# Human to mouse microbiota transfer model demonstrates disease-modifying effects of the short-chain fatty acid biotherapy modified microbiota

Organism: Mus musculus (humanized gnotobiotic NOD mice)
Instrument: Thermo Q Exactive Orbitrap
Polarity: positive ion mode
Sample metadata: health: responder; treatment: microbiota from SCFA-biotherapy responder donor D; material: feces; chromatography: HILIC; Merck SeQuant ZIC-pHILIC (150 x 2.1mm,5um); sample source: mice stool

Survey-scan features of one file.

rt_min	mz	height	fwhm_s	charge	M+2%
9.25	369.140	1.2e6	45	-	-
9.25	227.092	1.2e6	78	-	-
9.26	257.150	2.7e6	19	-	-
9.26	344.134	1.2e6	25	-	-
9.26	329.143	1.1e6	7	-	-
9.26	367.150	1.1e6	8	-	-
9.28	208.118	3.1e6	21	-	-
9.28	835.893	1.6e6	21	-	-
9.28	618.193	1.2e6	41	-	-
9.29	216.070	3.0e6	15	-	-
9.29	177.033	1.6e6	12	-	-
9.29	263.103	1.3e6	28	-	-
9.31	154.087	3.1e6	15	-	-
9.31	276.159	2.8e6	15	-	-
9.31	293.111	1.9e6	21	-	-
9.31	341.263	1.2e6	52	-	-
9.32	617.191	4.7e6	50	-	-
9.32	184.061	2.6e6	19	-	-
9.32	406.209	2.1e6	15	-	-
9.32	269.150	1.7e6	19	-	-
9.32	138.043	1.6e6	15	-	-
9.32	374.237	1.5e6	45	-	-
9.32	836.394	1.4e6	16	-	-
9.32	262.080	1.3e6	15	-	-
9.32	161.092	1.2e6	38	-	-
9.32	395.216	1.1e6	43	-	-
9.32	557.170	1.1e6	14	-	-
9.34	110.060	5.5e6	20	-	-
9.34	269.113	5.2e6	35	-	-
9.34	172.108	3.6e6	15	-	-
9.34	368.134	1.4e6	10	-	-
9.34	98.060	1.1e6	26	-	-
9.35	409.173	2.8e6	16	-	-
9.35	329.183	2.4e6	26	-	-
9.35	111.044	2.3e6	20	-	-
9.35	621.143	2.2e6	46	-	-
9.35	218.093	1.9e6	17	-	-
9.37	326.123	3.6e6	44	-	-
9.37	175.083	3.4e6	15	-	-
9.37	239.123	1.7e6	17	-	-
9.37	229.089	1.4e6	20	-	-
9.37	179.082	1.1e6	38	-	-
9.38	276.145	5.6e6	28	-	-
9.38	364.187	1.1e6	13	-	-
9.40	247.116	4.1e6	15	-	-
9.40	278.089	3.0e6	18	-	-
9.40	214.071	1.8e6	28	-	-
9.40	291.108	1.5e6	19	-	-
9.40	241.155	1.3e6	23	-	-
9.40	198.113	1.1e6	40	-	-
9.41	227.128	3.0e6	16	1	26
9.41	272.125	2.8e6	49	-	-
9.41	347.158	2.2e6	29	-	-
9.41	209.118	1.7e6	49	-	-
9.41	254.114	1.6e6	22	-	-
9.41	278.103	1.4e6	23	-	-
9.41	277.085	1.3e6	26	-	-
9.41	304.139	1.3e6	47	-	-
9.41	468.172	1.3e6	19	-	-
9.41	382.197	1.2e6	15	-	-
9.41	514.263	1.1e6	14	-	-
9.41	378.118	1.1e6	19	-	-
9.43	295.128	4.0e6	31	-	-
9.43	158.118	2.9e6	21	-	-
9.43	245.139	1.6e6	13	-	-
9.44	174.022	4.7e6	14	-	-
9.44	267.121	3.7e6	20	-	-
9.44	188.038	1.8e6	15	-	-
9.44	334.093	1.8e6	18	-	-
9.44	303.134	1.3e6	22	-	-
9.44	324.166	1.2e6	12	-	-
9.44	473.128	1.1e6	16	-	-
9.44	383.146	1.1e6	29	-	-
9.44	326.143	1.1e6	13	-	-
9.46	215.067	5.2e6	15	-	-
9.46	225.124	3.9e6	16	-	-
9.46	295.104	2.4e6	16	-	-
9.46	364.139	2.0e6	15	-	-
9.46	187.072	1.7e6	16	-	-
9.46	232.093	1.6e6	12	-	-
9.46	282.120	1.4e6	27	-	-
9.46	374.205	1.2e6	33	-	-
9.46	222.121	1.2e6	8	-	-
9.47	245.150	3.5e6	18	-	-
9.47	162.076	3.3e6	39	-	-
9.47	324.144	3.1e6	26	-	-
9.47	314.122	2.6e6	59	-	-
9.47	186.113	2.1e6	18	-	-
9.47	255.146	2.0e6	26	-	-
9.47	169.061	1.3e6	40	-	-
9.49	342.154	3.1e6	25	-	-
9.49	224.103	2.0e6	22	-	-
9.49	237.049	1.7e6	15	-	-
9.49	252.109	1.3e6	36	-	-
9.49	350.208	1.1e6	21	-	-
9.52	196.084	2.8e6	15	-	-
9.52	394.162	1.9e6	24	-	-
9.52	355.187	1.3e6	32	-	-
9.53	233.113	1.7e6	16	-	-
9.55	216.135	3.5e6	19	-	-
9.55	214.119	2.8e6	41	-	-
9.55	396.191	1.3e6	16	-	-
9.56	112.040	3.2e6	13	-	-
9.56	201.088	3.1e6	20	-	-
9.56	233.066	2.5e6	14	-	-
9.56	315.105	1.4e6	59	-	-
9.56	244.081	1.3e6	50	-	-
9.56	155.093	1.2e6	15	-	-
9.58	213.124	4.8e6	16	-	-
9.58	390.188	2.4e6	17	1	-
9.58	164.038	1.3e6	22	-	-
9.58	192.124	1.1e6	15	-	-
9.59	309.145	3.0e6	18	-	-
9.59	227.103	3.0e6	71	-	-
9.59	359.266	1.1e6	23	-	-
9.61	201.124	1.3e6	51	-	-
9.61	282.097	1.2e6	118	-	-
9.61	243.098	1.2e6	44	-	-
9.62	481.303	1.8e6	19	1	-
9.62	228.123	1.6e6	26	-	-
9.62	166.050	1.6e6	25	-	-
9.62	320.198	1.1e6	55	-	-
9.62	385.172	1.1e6	35	-	-
9.64	205.119	4.6e6	29	-	-
9.64	266.114	2.0e6	17	-	-
9.64	310.151	1.8e6	25	-	-
9.64	299.161	1.7e6	24	-	-
9.64	231.114	1.5e6	15	-	-
9.64	100.039	1.4e6	12	-	-
9.64	345.166	1.3e6	54	-	-
9.64	436.183	1.2e6	38	-	-
9.65	344.183	1.3e6	30	-	-
9.65	144.982	1.1e6	39	-	-
9.65	205.071	1.1e6	44	-	-
9.67	141.066	4.7e6	29	-	-
9.67	247.082	1.6e6	25	-	-
9.67	241.082	1.2e6	25	-	-
9.67	178.108	1.2e6	40	-	-
9.67	239.114	1.2e6	35	-	-
9.68	258.134	5.3e6	23	-	-
9.68	247.108	4.2e6	15	-	-
9.68	278.064	1.2e6	15	-	-
9.68	231.134	1.1e6	72	-	-
9.70	264.145	2.5e6	55	-	-
9.70	338.146	2.1e6	20	-	-
9.70	382.197	1.1e6	29	-	-
9.72	238.083	3.6e6	17	-	-
9.72	238.071	1.6e6	14	-	-
9.73	292.140	4.3e6	85	-	-
9.73	277.126	1.5e6	12	-	-
9.75	319.150	3.2e6	49	-	-
9.75	330.214	2.4e6	16	-	-
9.75	134.081	1.8e6	16	-	-
9.75	286.093	1.7e6	23	-	-
9.75	212.140	1.4e6	17	-	-
9.75	236.103	1.3e6	34	-	-
9.75	351.156	1.1e6	35	-	-
9.76	416.156	1.1e6	35	-	-
9.76	318.119	1.1e6	30	-	-
9.78	333.142	1.1e6	68	-	-
9.79	212.104	2.7e6	17	-	-
9.79	168.077	1.2e6	20	-	-
9.79	231.098	1.1e6	36	-	-
9.81	222.079	2.4e6	26	-	-
9.81	387.272	2.2e6	28	-	-
9.81	210.113	2.0e6	35	-	-
9.81	377.135	1.3e6	20	-	-
9.82	138.055	4.0e6	15	-	-
9.82	143.082	3.9e6	15	-	-
9.82	293.123	1.3e6	25	-	-
9.84	586.177	4.9e6	69	-	-
9.84	260.067	4.5e6	15	-	-
9.84	154.098	3.8e6	15	-	-
9.84	154.087	2.8e6	14	-	-
9.84	191.112	1.8e6	31	-	-
9.84	259.080	1.7e6	32	-	-
9.84	354.167	1.7e6	13	-	-
9.84	202.072	1.5e6	25	-	-
9.84	267.097	1.4e6	74	-	-
9.84	268.081	1.3e6	38	-	-
9.84	329.085	1.2e6	33	-	-
9.85	248.150	5.5e6	32	-	-
9.85	113.035	3.4e6	15	-	-
9.85	270.133	3.0e6	65	-	-
9.85	245.077	2.9e6	13	-	-
9.85	341.132	1.9e6	38	-	-
9.85	161.092	1.5e6	14	-	-
9.85	196.108	1.4e6	14	-	-
9.85	289.041	1.3e6	10	-	-
9.85	283.142	1.2e6	18	-	-
9.85	148.061	1.2e6	19	-	-
9.85	265.192	1.2e6	36	-	-
9.85	269.125	1.1e6	16	-	-
9.87	253.118	4.3e6	31	-	-
9.87	286.128	3.9e6	21	-	-
9.87	305.171	3.5e6	18	-	-
9.87	175.080	2.5e6	22	-	-
9.87	358.162	1.7e6	27	-	-
9.87	217.071	1.5e6	54	-	-
9.87	166.063	1.4e6	11	-	-
